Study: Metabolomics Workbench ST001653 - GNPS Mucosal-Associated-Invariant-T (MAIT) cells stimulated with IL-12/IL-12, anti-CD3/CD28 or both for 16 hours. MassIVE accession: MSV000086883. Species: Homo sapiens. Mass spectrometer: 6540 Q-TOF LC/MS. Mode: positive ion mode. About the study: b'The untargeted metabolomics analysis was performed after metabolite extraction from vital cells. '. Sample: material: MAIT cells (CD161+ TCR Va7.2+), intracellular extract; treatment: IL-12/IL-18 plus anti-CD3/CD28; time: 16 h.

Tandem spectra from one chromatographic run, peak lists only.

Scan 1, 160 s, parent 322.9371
  80.947|100
  207.970|77
  252.070|71
  96.046|69
  242.800|69
  124.119|64
  288.823|58
  96.937|57
  252.111|11
  208.033|4
  96.094|3
  124.152|3

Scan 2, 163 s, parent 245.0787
  143.966|100
  245.076|97
  97.038|89
  82.944|81
  96.937|72
  60.081|67
  155.987|26
  191.778|23
  96.921|16
  186.904|10
  96.961|10
  197.138|8
  185.153|7
  96.979|5
  185.115|5
  156.012|4
  97.082|3
  144.011|3
  97.093|3

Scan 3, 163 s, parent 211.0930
  194.883|100
  158.973|78
  152.899|70
  136.059|51
  98.092|51
  80.048|47
  154.972|45
  194.900|40
  152.977|34
  91.023|24
  128.145|16
  149.059|15
  194.926|7

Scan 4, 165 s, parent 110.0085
  72.936|100
  95.025|61
  68.980|45
  66.020|34
  70.941|26
  72.974|6
  69.068|6
  95.052|6

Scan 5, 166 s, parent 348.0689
  136.062|100
  173.866|65
  173.065|64
  145.058|62
  82.944|57
  185.055|55
  330.777|40
  220.080|31
  118.031|28
  158.022|22
  282.204|12
  330.814|11
  173.901|8
  145.109|7
  136.115|5
  158.041|5
  255.777|4
  344.772|3

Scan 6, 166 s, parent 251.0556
  194.853|100
  216.074|94
  129.931|62
  160.988|55
  217.253|15
  216.136|5

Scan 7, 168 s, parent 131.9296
  90.903|100
  86.095|83
  60.986|74
  75.004|66
  92.900|38
  90.978|34
  93.012|22
  72.936|17
  91.053|14
  90.924|10
  91.004|9
  91.060|8
  126.963|6
  69.971|6
  61.071|5
  93.035|4
  69.922|2
  90.943|2
  75.042|2
  61.041|1

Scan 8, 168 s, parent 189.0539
  107.907|100
  150.913|88
  122.969|79
  87.079|71
  70.064|67
  171.059|45
  102.956|42
  156.128|31
  149.907|26
  137.172|13
  171.086|9
  87.116|3
  107.952|3
  70.096|3

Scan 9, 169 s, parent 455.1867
  455.191|100
  377.812|56
  362.792|36
  270.834|19
  316.126|15
  74.074|10
  424.926|8
  377.896|5
  316.159|5
  362.892|2

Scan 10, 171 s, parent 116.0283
  71.069|100
  90.903|94
  72.091|13

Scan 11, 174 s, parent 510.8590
  152.055|100
  396.905|56
  258.909|49
  80.945|48
  136.063|48
  452.654|36
  367.159|28
  470.492|24
  296.933|24
  104.043|14
  415.834|14
  458.443|12
  415.469|10
  415.910|10
  476.807|9
  458.178|6
  348.828|6
  152.125|4
  367.212|3

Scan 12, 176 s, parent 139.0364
  97.968|100
  95.047|32
  70.959|26
  98.950|24
  121.040|23
  120.952|16
  72.938|5
  98.106|4
  98.061|3
  98.010|3
  98.975|3
  100.937|3
  120.982|2

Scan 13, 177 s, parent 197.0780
  134.103|100
  180.899|41
  73.945|38
  152.070|11
  111.908|10
  134.146|9

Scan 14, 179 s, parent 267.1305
  99.985|100
  80.946|68
  64.014|61
  207.100|47
  148.878|46
  252.129|40
  168.989|39
  72.917|36
  204.909|29
  100.021|9
  207.142|6

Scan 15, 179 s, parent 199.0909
  102.091|100
  111.011|54
  93.974|53
  175.117|48
  96.960|42
  140.959|33
  140.984|30
  85.062|21
  137.014|18
  113.026|14
  102.132|8
  85.089|3

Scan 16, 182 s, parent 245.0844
  60.043|100
  206.874|60
  121.099|45
  132.062|38
  189.089|31
  185.926|26
  121.113|17
  60.072|10
  220.966|6
  185.948|5

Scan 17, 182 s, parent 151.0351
  68.982|100
  66.019|51
  70.981|46
  68.015|26
  68.934|19
  136.012|13
  140.006|6
  66.048|3
  71.023|1
  144.847|1

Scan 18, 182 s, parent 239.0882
  204.086|100
  84.079|83
  74.930|82
  192.922|74
  108.030|57
  111.073|54
  164.980|35
  76.925|18
  169.901|16
  84.101|12
  108.059|6

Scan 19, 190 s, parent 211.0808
  120.950|100
  122.967|59
  82.980|49
  211.081|45
  151.894|29
  130.937|27
  120.981|10
  122.996|7

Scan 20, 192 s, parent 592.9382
  136.060|100
  462.871|49
  538.778|29
  428.867|27
  515.878|26
  152.055|25
  560.912|22
  482.749|21
  430.843|20
  97.026|20
  354.845|17
  450.995|11
  542.922|11
  80.946|9
  362.122|9
  561.343|6
  311.833|6
  564.228|5
  136.109|4
  327.879|4
  561.920|4
  462.969|3

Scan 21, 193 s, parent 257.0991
  198.932|100
  188.018|93
  95.060|90
  132.994|85
  238.821|73
  218.876|64
  168.056|53
  199.017|53
  131.927|49
  223.853|42
  95.080|19
  238.865|11
  188.063|8
  199.057|4
  133.047|4
  218.954|3
  95.097|3

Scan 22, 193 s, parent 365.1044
  349.137|100
  85.027|85
  202.086|84
  314.099|83
  240.098|62
  131.066|56
  288.822|44
  230.079|40
  100.989|38
  96.043|24
  350.116|23
  248.108|21
  296.088|17
  198.938|15
  224.070|14
  85.060|8
  314.170|5
  349.231|4
  130.102|4
  202.145|4
  230.139|4
  296.129|3

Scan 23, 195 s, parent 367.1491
  184.068|100
  231.081|88
  157.080|83
  230.082|82
  188.069|78
  144.079|74
  160.076|72
  258.104|58
  287.815|57
  229.100|53
  350.138|51
  312.828|51
  331.125|48
  177.060|44
  191.931|36
  254.153|32
  284.090|26
  203.087|24
  97.132|21
  143.081|18
  191.028|17
  253.855|15

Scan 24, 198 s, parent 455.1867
  455.181|100
  429.806|96
  378.819|72
  260.062|40
  252.122|39
  360.822|31
  299.739|18
  198.077|12
  380.355|9
  297.035|8
  195.874|8
  429.863|7
  191.089|5

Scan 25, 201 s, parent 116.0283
  75.002|100
  60.985|26
  72.082|18
  88.980|11
  72.913|9
  75.038|2

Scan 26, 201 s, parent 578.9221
  136.061|100
  444.923|32
  560.916|25
  264.068|22
  484.711|18
  505.734|12
  177.064|11
  526.810|10
  446.881|10
  462.120|9
  542.893|8
  480.342|8
  448.031|7
  463.553|7
  432.063|5
  257.880|5
  543.932|3
  322.890|3
  136.131|2
  307.994|2
  463.890|2
  540.119|2

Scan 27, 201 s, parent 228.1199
  84.959|100
  144.970|59
  183.885|54
  130.908|35
  118.052|31
  178.895|26
  118.073|8
  145.006|7
  84.996|5
  151.119|5
  145.019|4
  130.960|3
  186.848|2
  85.021|2

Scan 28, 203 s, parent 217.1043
  217.101|100
  110.975|96
  177.958|72
  136.060|65
  84.078|64
  136.931|58
  86.057|27
  209.922|18
  166.068|18
  87.119|17
  136.955|12
  155.136|11
  174.163|9
  199.067|7
  84.100|7
  111.017|5
  136.127|5
  80.946|4
  136.109|3

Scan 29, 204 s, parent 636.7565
  636.756|100
  559.099|41
  587.721|25
  570.310|21
  620.208|12
  240.116|11
  618.867|7
  547.263|7
  543.701|6
  560.052|6
  621.731|5
  310.238|5
  336.834|4
  389.126|4
  560.206|4
  89.101|4
  278.812|3
  586.022|3
  587.785|3
  376.005|3
  560.435|2

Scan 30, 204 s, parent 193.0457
  122.967|100
  134.893|69
  152.911|57
  67.949|40
  85.946|27
  108.974|19
  136.043|17
  135.046|13
  130.837|8
  137.082|8
  122.999|6
  153.134|4
  134.960|3
  67.974|3

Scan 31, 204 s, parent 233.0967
  145.018|100
  152.902|71
  149.910|63
  179.862|54
  175.918|51
  98.951|51
  164.930|42
  146.021|36
  138.012|32
  136.059|31
  138.963|24
  154.120|20
  199.928|17
  124.075|16
  88.951|14
  139.155|13
  198.931|7
  216.930|6
  98.976|5
  165.003|4
  179.921|4
  149.979|4

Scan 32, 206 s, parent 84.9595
  61.928|100
  69.490|45

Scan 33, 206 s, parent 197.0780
  110.988|100
  140.952|82
  152.903|72
  120.953|69
  140.965|64
  150.963|49
  138.963|43
  113.961|37
  85.049|30
  140.895|29
  153.921|15
  111.019|8
  145.133|6
  111.032|6
  161.978|6
  126.974|5
  152.972|3
  141.012|3

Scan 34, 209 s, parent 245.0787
  84.045|100
  72.082|69
  128.008|28
  177.855|28
  188.905|25
  110.974|25
  97.088|24
  76.927|23
  185.908|21
  128.947|19
  102.053|15
  206.148|14
  193.221|11
  77.081|6
  128.047|3
  84.084|3
  76.962|3
  188.969|2
  188.983|2

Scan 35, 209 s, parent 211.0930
  138.962|100
  102.051|65
  122.967|62
  107.059|52
  118.918|36
  83.948|30
  152.983|27
  162.004|17
  101.940|16
  170.124|8
  83.964|6
  180.987|3

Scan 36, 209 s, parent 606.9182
  152.053|100
  179.178|96
  97.028|95
  326.850|92
  534.624|71
  591.910|44
  438.349|40
  560.909|36
  528.633|34
  125.046|23
  438.399|22
  400.873|21
  557.805|17
  592.978|14
  306.839|12
  601.284|11
  563.356|10
  488.810|10
  494.685|8
  517.890|8
  152.111|6
  563.152|6

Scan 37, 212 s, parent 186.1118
  96.961|100
  101.965|62
  186.110|54
  100.931|40
  82.064|35
  103.961|31
  84.044|25
  102.953|25
  100.966|24
  70.064|23
  96.013|22
  138.961|21
  140.920|20
  145.074|17
  68.982|14
  85.947|13
  96.994|6
  82.092|4
  117.103|4
  145.087|4
  127.120|4
  140.943|4

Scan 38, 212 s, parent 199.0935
  102.089|100
  72.936|61
  152.979|60
  96.939|28
  113.964|26
  96.960|23
  84.958|20
  85.064|20
  88.981|14
  80.944|11
  197.090|6
  72.973|5
  113.985|5
  106.853|5
  153.022|3
  153.050|2
  72.986|2

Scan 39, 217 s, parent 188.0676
  149.907|100
  60.957|86
  140.984|74
  83.047|43
  120.952|34
  141.960|30
  104.136|23

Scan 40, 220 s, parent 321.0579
  97.029|100
  252.905|69
  164.054|65
  179.074|60
  136.061|57
  132.050|56
  96.041|42
  194.918|34
  196.930|26
  284.875|20
  235.863|19
  217.166|11
  212.054|9
  284.893|8
  179.107|5
  252.997|4
  217.189|3

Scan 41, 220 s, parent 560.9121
  428.317|100
  430.833|60
  417.845|36
  447.794|33
  448.380|32
  435.120|22
  441.743|15
  490.463|14
  484.044|8
  453.815|6

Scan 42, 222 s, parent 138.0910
  120.953|100
  138.089|75
  121.039|73
  81.935|70
  78.949|66
  98.940|49
  93.069|41
  80.048|24
  96.972|9
  81.077|9
  122.008|8
  120.997|4
  93.099|3
  98.983|3
  121.101|3
  78.998|3
  94.992|3

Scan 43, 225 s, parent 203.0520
  121.022|100
  144.904|70
  136.025|45
  96.960|40
  154.984|39
  178.077|32
  67.054|17
  146.018|6
  121.098|5
  155.010|3
  96.993|3
  155.036|3
  144.960|3
  97.010|3

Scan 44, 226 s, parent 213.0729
  83.048|100
  140.920|99
  101.938|78
  141.956|47
  154.974|35
  197.059|30
  105.034|27
  83.076|9
  179.989|8
  83.095|5

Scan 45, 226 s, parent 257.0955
  231.884|100
  200.924|75
  198.929|64
  68.940|64
  129.049|25
  235.879|21
  212.874|18
  150.103|12
  199.245|9
  231.955|5
  200.979|4

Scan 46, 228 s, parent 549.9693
  136.061|100
  452.742|33
  531.956|24
  460.741|19
  303.076|17
  492.117|17
  479.708|17
  491.929|11
  152.056|10
  451.990|6
  378.897|6
  136.109|5
  533.957|4
  97.024|4
  136.176|4
  411.437|4
  345.660|3
  433.966|2
  170.999|2
  97.033|1
  443.754|1
  492.208|1

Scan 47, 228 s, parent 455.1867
  240.094|100
  136.060|71
  455.184|68
  315.865|67
  306.848|59
  386.855|35
  230.922|33
  403.733|24
  371.726|16
  250.924|13
  151.859|12
  359.239|11
  343.652|10
  372.342|8
  240.138|6
  315.949|5
  306.901|5
  342.914|5
  240.178|4
  136.109|3
  386.895|3

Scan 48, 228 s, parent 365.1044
  312.867|100
  212.853|65
  311.823|49
  288.868|39
  263.063|33
  246.915|32
  123.989|15
  331.209|13
  312.917|9
  288.948|5

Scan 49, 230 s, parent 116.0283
  72.080|100
  68.981|40
  74.928|22
  77.036|16
  70.061|5

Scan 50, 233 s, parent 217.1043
  146.069|100
  136.922|78
  60.043|75
  68.012|69
  198.926|48
  180.917|25
  111.044|24
  160.905|22
  181.160|18
  72.939|18
  106.878|10
  68.035|7
  136.981|5
  60.075|3
  199.028|3
  136.964|2

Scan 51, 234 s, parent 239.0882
  112.989|100
  67.981|97
  190.992|78
  95.059|67
  72.935|58
  102.052|56
  74.930|53
  93.974|43
  220.875|43
  204.903|33
  88.977|28
  71.952|23
  113.010|14
  97.133|11
  102.073|10
  72.953|9
  95.077|9
  95.097|8
  68.029|6
  161.178|6
  173.200|3

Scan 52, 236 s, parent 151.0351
  66.019|100
  68.982|71
  60.986|62
  112.004|57
  104.959|46
  94.040|44
  110.009|43
  86.990|41
  95.057|32
  70.978|25
  68.016|25
  69.051|8
  112.035|6
  69.015|6
  69.086|6
  66.052|5
  61.025|3
  87.028|3
  112.053|2
  94.080|2
  110.054|2
  69.025|2

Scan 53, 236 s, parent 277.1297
  70.065|100
  137.095|31
  71.070|26
  222.880|23
  236.855|20
  84.958|17
  217.100|15
  233.065|14
  74.929|13
  213.949|13
  207.145|12
  173.865|11
  230.939|7
  160.074|5
  217.854|5
  210.032|4
  221.019|4
  217.135|2
  71.099|2
  219.150|2
  84.986|2
  218.090|2

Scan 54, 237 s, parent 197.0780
  149.071|100
  138.964|64
  70.958|50
  131.082|31
  72.938|15
  96.019|9
  149.120|4

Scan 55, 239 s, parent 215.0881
  126.062|100
  180.918|98
  130.941|92
  114.048|72
  87.045|64
  116.067|60
  198.930|58
  156.930|45
  71.066|39
  83.056|19
  117.922|16
  199.097|13
  156.957|11
  87.086|5
  180.986|4
  156.978|4

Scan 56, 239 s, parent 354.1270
  263.914|100
  182.082|97
  164.053|83
  281.806|77
  190.072|70
  148.061|59
  74.928|57
  285.794|34
  295.834|33
  69.021|31
  309.830|26
  261.172|25
  327.910|10
  263.986|9
  275.281|8
  90.072|8
  281.875|7
  231.753|6
  345.386|5
  148.098|5
  182.145|4

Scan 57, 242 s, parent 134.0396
  75.001|100
  60.986|99
  92.900|86
  92.949|86
  86.018|73
  72.988|37
  67.924|33
  94.064|14
  119.103|13
  85.938|10
  86.044|6
  61.017|5
  61.041|4
  92.989|4
  93.005|3

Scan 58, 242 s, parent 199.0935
  62.059|100
  98.960|79
  128.108|78
  180.918|68
  99.001|63
  138.963|57
  96.997|46
  84.958|43
  71.928|33
  72.937|24
  116.929|20
  92.964|20
  72.945|14
  74.928|9
  166.957|8
  180.957|5
  71.952|5
  99.042|5
  62.089|4
  180.978|3

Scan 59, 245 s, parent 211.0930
  152.977|100
  122.967|59
  153.986|55
  154.974|40
  96.962|33
  109.011|26
  120.950|22
  202.853|21
  182.927|16
  60.961|13
  170.038|12
  120.968|8
  121.021|6
  154.018|4
  96.983|4
  120.984|3

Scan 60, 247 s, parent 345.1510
  136.062|100
  311.830|80
  345.150|75
  92.898|72
  198.862|67
  210.927|57
  70.064|52
  282.877|29
  328.811|28
  197.020|11
  331.220|10
  102.091|8
  210.977|6
  70.091|5
  311.905|4
  128.827|4
  241.136|4

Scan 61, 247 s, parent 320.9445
  238.820|100
  136.060|98
  188.989|92
  137.064|79
  277.857|53
  276.876|50
  138.058|49
  262.857|45
  191.857|40
  211.107|39
  284.801|35
  127.035|21
  192.039|14
  207.760|13
  238.862|9
  137.095|6
  238.910|5
  189.101|5
  129.100|5

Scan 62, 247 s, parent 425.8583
  136.063|100
  234.871|91
  195.005|89
  178.071|89
  348.065|69
  76.926|59
  410.837|51
  137.062|50
  202.915|50
  362.270|45
  356.821|36
  320.948|23
  238.819|22
  320.973|11
  355.100|11
  82.971|10
  355.297|10
  243.925|9
  178.108|9
  202.951|8
  195.034|8
  348.107|8

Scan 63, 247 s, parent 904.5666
  761.557|100
  104.987|41
  502.383|34
  760.825|29
  876.671|27
  861.996|26
  761.613|25
  497.330|25
  762.154|13
  812.391|11
  126.086|8
  673.315|8
  853.501|7
  255.054|6
  187.851|6
  381.163|5
  185.944|5
  761.683|5
  628.934|3
  813.005|3
